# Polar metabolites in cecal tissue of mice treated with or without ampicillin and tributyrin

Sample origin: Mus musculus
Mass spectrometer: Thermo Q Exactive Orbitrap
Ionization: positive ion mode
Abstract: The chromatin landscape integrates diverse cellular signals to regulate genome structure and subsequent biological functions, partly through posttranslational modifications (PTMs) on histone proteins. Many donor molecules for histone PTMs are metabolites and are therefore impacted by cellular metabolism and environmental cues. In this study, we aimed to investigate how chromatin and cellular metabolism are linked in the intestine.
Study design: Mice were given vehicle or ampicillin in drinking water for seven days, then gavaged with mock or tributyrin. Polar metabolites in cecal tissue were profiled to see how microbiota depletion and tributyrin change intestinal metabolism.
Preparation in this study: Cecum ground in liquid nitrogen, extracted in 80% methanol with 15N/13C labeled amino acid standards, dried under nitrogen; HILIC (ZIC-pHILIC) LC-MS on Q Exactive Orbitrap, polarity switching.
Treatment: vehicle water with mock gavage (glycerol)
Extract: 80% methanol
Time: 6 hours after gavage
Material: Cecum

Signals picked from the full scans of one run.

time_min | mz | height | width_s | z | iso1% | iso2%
5.35 | 536.165 | 3.7e4 | 215 | - | - | -
5.35 | 777.561 | 3.7e4 | 79 | - | - | -
5.38 | 424.305 | 1.9e5 | 23 | 1 | 23 | -
5.38 | 407.279 | 4.8e4 | 23 | - | - | -
5.38 | 603.292 | 5.3e4 | 21 | 1 | 34 | -
5.41 | 329.232 | 6.3e4 | 11 | - | - | -
5.41 | 346.259 | 5.5e4 | 15 | - | - | -
5.41 | 168.077 | 4.3e4 | 172 | - | - | -
5.41 | 510.342 | 2.4e5 | 24 | 1 | 29 | -
5.41 | 830.574 | 4.8e4 | 24 | 1 | 51 | -
5.44 | 344.243 | 6.9e4 | 15 | - | - | -
5.44 | 178.107 | 6.2e4 | 28 | - | - | -
5.45 | 583.324 | 2.8e5 | 23 | 1 | 32 | 6
5.45 | 601.334 | 2.2e5 | 23 | 1 | 35 | 8
5.45 | 577.384 | 1.2e5 | 24 | 1 | 35 | -
5.45 | 599.319 | 5.0e4 | 19 | - | - | -
5.47 | 228.269 | 1.5e5 | 48 | 1 | 21 | -
5.47 | 103.050 | 1.4e5 | 15 | - | - | -
5.47 | 280.175 | 7.7e4 | 15 | - | - | -
5.48 | 633.304 | 5.5e4 | 28 | - | - | -
5.50 | 245.138 | 1.3e5 | 15 | 1 | 12 | -
5.50 | 263.149 | 4.1e4 | 17 | - | - | -
5.51 | 617.331 | 1.5e5 | 52 | 1 | 41 | -
5.51 | 581.308 | 5.3e4 | 19 | 1 | 31 | -
5.51 | 455.225 | 3.5e4 | 15 | - | - | -
5.53 | 151.061 | 8.5e4 | 19 | - | - | -
5.53 | 227.128 | 4.2e4 | 21 | - | - | -
5.54 | 450.270 | 1.2e5 | 15 | 1 | 20 | -
5.54 | 631.289 | 4.1e4 | 22 | 1 | 41 | -
5.54 | 597.304 | 3.4e4 | 19 | 1 | 38 | -
5.56 | 250.093 | 2.9e5 | 17 | 1 | 11 | -
5.56 | 235.118 | 1.0e5 | 17 | - | - | -
5.56 | 217.107 | 8.5e4 | 19 | - | - | -
5.56 | 402.358 | 6.5e4 | 30 | - | - | -
5.56 | 252.144 | 6.0e4 | 17 | - | - | -
5.57 | 526.314 | 3.0e5 | 28 | - | - | -
5.57 | 579.293 | 3.7e4 | 19 | - | - | -
5.60 | 524.298 | 8.6e4 | 26 | 1 | 27 | -
5.60 | 469.295 | 3.3e4 | 19 | - | - | -
5.63 | 185.081 | 6.9e4 | 28 | - | - | -
5.63 | 296.044 | 5.6e4 | 19 | - | - | -
5.63 | 527.317 | 8.0e4 | 24 | 1 | 22 | -
5.66 | 187.096 | 1.1e5 | 24 | - | - | -
5.66 | 274.201 | 6.7e4 | 24 | - | - | -
5.66 | 221.017 | 4.8e4 | 17 | - | - | -
5.66 | 358.207 | 3.6e4 | 22 | - | - | -
5.66 | 217.155 | 3.5e4 | 24 | - | - | -
5.66 | 555.292 | 1.1e5 | 21 | 1 | 26 | -
5.69 | 362.253 | 1.5e5 | 22 | 1 | 23 | -
5.69 | 573.303 | 7.3e4 | 22 | 1 | 35 | -
5.73 | 497.304 | 7.3e4 | 19 | - | - | -
5.73 | 518.305 | 4.8e4 | 17 | - | - | -
5.73 | 619.362 | 4.5e4 | 22 | - | - | -
5.73 | 465.317 | 3.3e4 | 19 | - | - | -
5.75 | 161.092 | 4.3e4 | 19 | - | - | -
5.76 | 498.288 | 4.1e5 | 22 | 1 | 30 | 4
5.76 | 554.254 | 8.5e4 | 26 | 1 | 34 | 13
5.78 | 184.133 | 3.7e5 | 15 | 1 | 11 | -
5.78 | 202.144 | 3.1e5 | 15 | 1 | 11 | -
5.78 | 234.133 | 4.1e4 | 47 | - | - | -
5.79 | 462.267 | 3.8e5 | 22 | 1 | 30 | 4
5.79 | 538.281 | 1.4e5 | 24 | 1 | 27 | -
5.79 | 515.315 | 3.8e4 | 22 | - | - | -
5.81 | 164.092 | 2.0e5 | 15 | - | - | -
5.81 | 185.092 | 6.0e4 | 24 | - | - | -
5.81 | 280.263 | 4.4e4 | 77 | - | - | -
5.82 | 535.331 | 5.2e4 | 26 | - | - | -
5.84 | 73.000 | 8.1e4 | 28 | - | - | -
5.84 | 74.071 | 4.7e4 | 11 | - | - | -
5.84 | 230.102 | 4.7e4 | 36 | - | - | -
5.84 | 334.222 | 3.5e4 | 11 | - | - | -
5.88 | 206.085 | 7.4e4 | 19 | - | - | -
5.88 | 186.112 | 5.5e4 | 52 | - | - | -
5.88 | 317.196 | 3.7e4 | 13 | - | - | -
5.91 | 275.142 | 4.6e5 | 17 | 1 | 14 | 5
5.91 | 113.071 | 4.1e5 | 21 | 1 | 5 | -
5.91 | 279.149 | 3.9e5 | 15 | 1 | 10 | -
5.91 | 145.097 | 1.2e5 | 22 | - | - | -
5.91 | 115.086 | 4.9e4 | 77 | - | - | -
5.91 | 162.058 | 4.8e4 | 21 | - | - | -
5.91 | 146.056 | 4.4e4 | 71 | - | - | -
5.91 | 222.092 | 3.7e4 | 34 | - | - | -
5.91 | 242.175 | 3.3e4 | 30 | - | - | -
5.94 | 122.027 | 7.7e4 | 36 | - | - | -
5.94 | 171.065 | 6.5e4 | 21 | - | - | -
5.94 | 101.034 | 5.9e4 | 19 | - | - | -
5.97 | 113.034 | 3.0e5 | 15 | - | - | -
5.97 | 128.070 | 1.3e5 | 36 | - | - | -
5.97 | 374.326 | 4.1e4 | 22 | - | - | -
5.97 | 475.325 | 4.2e4 | 94 | - | - | -
5.97 | 509.335 | 3.6e4 | 17 | - | - | -
6.00 | 97.065 | 8.1e4 | 58 | - | - | -
6.00 | 126.077 | 6.8e4 | 22 | - | - | -
6.00 | 218.085 | 5.7e4 | 39 | - | - | -
6.00 | 101.079 | 4.9e4 | 142 | - | - | -
6.01 | 615.315 | 1.1e5 | 28 | 1 | 38 | -
6.01 | 620.363 | 4.4e4 | 13 | 1 | 31 | -
6.03 | 210.135 | 1.8e5 | 22 | 1 | 9 | -
6.03 | 120.065 | 8.4e4 | 21 | - | - | -
6.03 | 178.029 | 6.7e4 | 21 | - | - | -
